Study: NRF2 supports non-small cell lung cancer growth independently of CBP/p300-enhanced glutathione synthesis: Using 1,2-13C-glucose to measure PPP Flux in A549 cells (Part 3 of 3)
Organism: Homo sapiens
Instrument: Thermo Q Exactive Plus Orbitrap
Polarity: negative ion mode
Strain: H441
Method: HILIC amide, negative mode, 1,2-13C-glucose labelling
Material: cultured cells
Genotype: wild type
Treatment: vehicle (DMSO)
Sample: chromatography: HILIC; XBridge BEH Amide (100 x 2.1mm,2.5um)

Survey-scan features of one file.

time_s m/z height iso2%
200 144.029 1.7e6 -
200 117.026 1.6e6 -
200 227.067 1.2e6 -
200 159.029 9.8e5 -
200 100.039 8.8e5 -
200 129.004 7.5e5 -
200 114.023 6.5e5 -
200 145.050 5.5e5 -
200 70.029 4.5e5 -
200 83.013 4.2e5 -
200 116.030 4.2e5 -
200 238.978 3.0e5 -
200 137.986 2.1e6 -
200 112.998 9.5e5 -
200 131.009 7.1e5 -
200 192.024 6.9e5 -
200 203.056 6.8e5 -
200 171.077 5.4e5 -
200 112.039 5.0e5 -
200 164.835 4.2e5 -
200 82.971 4.0e5 -
200 80.964 4.0e5 -
200 129.018 3.5e5 -
200 325.108 3.3e5 -
201 96.968 4.3e6 -
201 251.014 4.2e6 -
201 249.007 3.5e6 -
201 178.017 2.7e6 -
201 226.968 2.5e6 -
201 155.045 1.7e6 -
201 78.958 1.4e6 -
201 253.021 1.4e6 -
201 162.838 1.3e6 -
201 190.017 1.3e6 -
201 228.975 1.3e6 -
201 160.841 1.2e6 -
201 160.061 1.1e6 -
201 175.024 8.5e5 -
201 80.974 8.3e5 -
201 143.045 7.5e5 -
201 162.067 6.7e5 -
201 235.045 6.2e5 -
201 229.155 5.9e5 -
201 227.022 5.3e5 -
201 117.009 4.9e5 -
201 253.011 4.8e5 -
201 154.880 4.8e5 -
201 100.003 4.5e5 -
201 130.888 4.1e5 -
201 185.045 4.1e5 -
201 222.044 3.5e5 -
201 282.986 3.0e5 -
201 202.108 1.8e6 -
201 144.049 1.8e6 -
201 250.082 1.6e6 -
201 304.946 1.6e6 -
201 200.092 1.5e6 -
201 252.089 1.5e6 -
201 150.886 1.4e6 -
201 224.018 1.4e6 -
201 115.003 1.4e6 -
201 256.039 1.3e6 -
201 302.993 1.2e6 -
201 152.883 1.1e6 -
201 235.085 9.7e5 -
201 222.011 9.7e5 -
201 265.066 8.5e5 -
201 145.052 7.8e5 -
201 270.976 7.0e5 -
201 343.044 6.6e5 -
201 116.971 6.4e5 -
201 210.842 6.3e5 -
201 132.945 5.4e5 -
201 249.079 4.7e5 -
201 208.845 4.5e5 -
201 272.982 4.3e5 -
201 116.006 4.3e5 -
201 226.025 4.1e5 -
201 192.998 3.8e5 -
201 217.034 3.8e5 -
201 275.036 3.6e5 -
201 111.055 3.6e5 -
201 402.964 3.3e5 -
201 212.839 3.3e5 -
201 243.135 3.2e5 -
201 373.102 3.1e5 -
201 272.065 3.5e6 -
201 273.068 3.4e6 -
201 272.055 2.7e6 -
201 269.055 2.6e6 -
201 208.934 2.6e6 -
201 273.059 1.9e6 -
201 127.000 1.9e6 -
201 210.931 1.6e6 -
201 268.801 1.5e6 -
201 234.081 1.5e6 -
201 266.804 1.1e6 -
201 274.062 1.0e6 -
201 275.065 1.0e6 -
201 102.956 9.9e5 -
201 270.798 9.6e5 -
201 236.088 8.3e5 -
201 271.052 7.0e5 -
201 88.003 6.9e5 -
201 251.085 6.6e5 -
201 286.912 6.6e5 -
201 194.905 6.0e5 -
201 321.024 5.8e5 -
201 136.060 5.4e5 -
201 237.091 5.2e5 -
201 233.078 5.1e5 -
201 195.810 4.5e5 -
201 162.842 3.9e5 -
201 95.951 3.9e5 -
201 143.009 3.4e5 -
201 326.760 3.0e5 -
201 136.891 4.4e6 -
201 88.039 4.1e6 -
201 132.867 3.9e6 -
201 146.081 3.2e6 -
201 258.056 3.0e6 -
201 276.062 2.9e6 -
201 316.121 2.4e6 -
201 322.077 2.4e6 -
201 318.128 1.3e6 -
201 169.833 1.1e6 -
201 224.067 8.6e5 -
201 346.872 8.1e5 -
201 219.101 7.7e5 -
201 82.953 7.5e5 -
201 278.059 7.4e5 -
201 512.335 7.4e5 -
201 315.125 6.7e5 -
201 171.831 6.7e5 -
201 245.975 6.7e5 -
201 112.014 6.3e5 -
201 348.870 5.6e5 -
201 255.233 5.4e5 -
201 216.088 5.1e5 -
201 371.105 4.9e5 -
201 317.132 3.9e5 -
201 95.980 3.6e5 -
201 153.868 3.2e5 -
201 71.049 3.2e5 -
201 328.757 3.2e5 -
201 272.795 3.1e5 -
202 60.016 1.7e6 -
202 167.836 1.3e6 -
202 135.970 4.9e5 -
202 171.065 3.1e5 -
202 437.215 1.9e6 -
202 281.099 8.4e5 -
202 104.953 6.4e5 -
202 283.264 6.3e5 -
202 197.807 5.6e5 -
202 249.970 3.9e5 -
202 199.804 3.4e5 -
202 102.956 1.5e6 -
202 318.029 9.1e5 -
202 65.013 1.0e6 -
202 116.927 9.2e5 -
202 100.932 5.1e5 -
203 61.987 1.9e6 -
203 140.985 5.5e5 -
203 103.039 4.2e5 -
203 115.039 3.7e5 -
203 330.117 3.2e5 -
203 155.001 3.2e5 -
203 152.064 1.3e6 -
203 125.899 1.2e6 -
203 141.016 1.1e6 -
203 198.069 3.7e5 -
203 123.901 3.3e6 -
203 212.979 2.5e6 -
203 244.103 4.8e5 -
203 146.965 3.2e5 -
204 127.000 3.9e6 -
204 134.046 3.1e6 -
204 114.935 2.3e6 -
204 174.001 1.7e6 -
204 116.933 9.9e5 -
204 243.062 7.7e5 -
204 103.002 6.6e5 -
204 127.000 4.0e6 -
204 242.096 6.3e5 -
205 176.008 1.1e6 -
205 125.899 1.2e6 -
205 276.085 9.3e5 -
205 171.027 7.0e5 -
205 243.099 6.4e5 -
205 232.059 6.4e5 -
205 249.079 3.2e5 -
205 153.067 3.1e5 -
205 203.082 4.0e6 -
205 148.979 1.0e6 -
205 241.093 8.5e5 -
205 150.986 6.8e5 -
205 127.896 5.5e5 -
205 173.033 4.9e5 -
205 151.060 1.4e6 -
